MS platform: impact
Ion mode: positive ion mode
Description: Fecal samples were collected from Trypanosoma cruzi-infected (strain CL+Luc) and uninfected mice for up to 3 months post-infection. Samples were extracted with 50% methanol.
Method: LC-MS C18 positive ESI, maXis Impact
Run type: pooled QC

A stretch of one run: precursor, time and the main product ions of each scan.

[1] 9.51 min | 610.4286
87.0494 : 38 | 99.0854 : 47 | 108.0912 : 70 | 115.0807 : 79 | 117.0954 : 86 | 157.1266 : 66 |
175.1380 : 92 | 377.2156 : 52 | 389.2485 : 66 | 435.2603 : 47 | 447.2936 : 100 | 449.2741 : 40 |
505.3432 : 84 | 563.3786 : 70

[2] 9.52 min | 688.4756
81.0366 : 30 | 87.0487 : 38 | 99.0867 : 43 | 115.0796 : 34 | 117.0954 : 82 | 133.0898 : 52 |
157.1274 : 57 | 175.1359 : 46 | 177.1176 : 27 | 233.1777 : 30 | 684.9667 : 70 | 685.2182 : 100 |
685.4557 : 74 | 686.4489 : 30

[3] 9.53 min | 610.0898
99.0815 : 27 | 108.0903 : 30 | 115.0790 : 27 | 117.0951 : 100 | 133.0907 : 41 | 175.1370 : 42 |
186.1271 : 30 | 331.2154 : 26 | 389.2548 : 44 | 435.2610 : 26 | 447.2922 : 84 | 505.3411 : 58 |
563.3812 : 34 | 607.4012 : 27

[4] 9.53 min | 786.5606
115.0791 : 33 | 117.0951 : 100 | 157.1239 : 33 | 175.1363 : 80 | 186.1283 : 36 | 389.2509 : 41 |
447.2949 : 33 | 505.3333 : 44 | 563.3754 : 41 | 621.4213 : 37 | 679.4594 : 32 | 732.1508 : 41 |
732.4819 : 45 | 766.5106 : 33

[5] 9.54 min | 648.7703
99.0872 : 62 | 117.0946 : 94 | 132.1051 : 42 | 157.1264 : 60 | 233.1801 : 48 | 389.2514 : 48 |
439.2727 : 43 | 447.2900 : 75 | 505.3322 : 54 | 563.3724 : 82 | 621.4180 : 60 | 624.7526 : 100 |
625.0811 : 72 | 625.4160 : 67

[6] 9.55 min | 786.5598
99.0843 : 44 | 117.0953 : 100 | 157.1253 : 54 | 175.1364 : 77 | 186.1281 : 57 | 389.2544 : 60 |
447.2904 : 74 | 505.3336 : 78 | 563.3795 : 68 | 564.3803 : 36 | 621.4161 : 68 | 679.4599 : 52 |
766.1732 : 59 | 766.5031 : 44

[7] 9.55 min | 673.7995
117.0952 : 73 | 133.0896 : 33 | 157.1250 : 29 | 175.1370 : 52 | 177.1168 : 29 | 233.1768 : 20 |
433.2818 : 23 | 463.2862 : 20 | 670.4551 : 27 | 670.7602 : 44 | 671.0898 : 29 | 671.4424 : 24 |
671.9345 : 69 | 672.1883 : 100

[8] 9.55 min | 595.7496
87.0495 : 49 | 99.0857 : 41 | 108.0907 : 33 | 115.0793 : 33 | 117.0954 : 100 | 157.1262 : 58 |
175.1379 : 38 | 233.1778 : 50 | 371.2443 : 32 | 389.2534 : 63 | 391.2314 : 51 | 447.2959 : 69 |
505.3345 : 49 | 593.3884 : 38

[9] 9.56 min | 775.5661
117.0949 : 100 | 157.1261 : 42 | 175.1361 : 74 | 186.1272 : 37 | 233.1790 : 38 | 389.2527 : 82 |
447.2946 : 93 | 505.3354 : 75 | 563.3767 : 66 | 621.4169 : 72 | 679.4577 : 47 | 717.4785 : 40 |
717.8033 : 38 | 737.5037 : 43

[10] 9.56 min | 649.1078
117.0955 : 100 | 133.0905 : 62 | 157.1276 : 42 | 175.1371 : 73 | 233.1808 : 67 | 389.2563 : 45 |
409.2703 : 40 | 416.2621 : 38 | 419.2663 : 42 | 447.2944 : 73 | 505.3367 : 42 | 625.0875 : 38 |
629.4225 : 39 | 647.4312 : 49

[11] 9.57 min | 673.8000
87.0493 : 39 | 89.0656 : 35 | 115.0798 : 40 | 117.0955 : 76 | 133.0898 : 32 | 157.1275 : 38 |
175.1372 : 67 | 177.1169 : 35 | 233.1774 : 30 | 393.2151 : 28 | 563.3735 : 30 | 670.6999 : 31 |
671.9335 : 68 | 672.1835 : 100

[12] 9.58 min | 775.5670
115.0798 : 44 | 117.0947 : 90 | 157.1096 : 38 | 157.1252 : 43 | 175.1361 : 87 | 186.1276 : 40 |
331.2108 : 40 | 389.2529 : 81 | 447.2929 : 100 | 505.3354 : 83 | 563.3754 : 65 | 621.4147 : 68 |
679.4625 : 62 | 737.5007 : 49
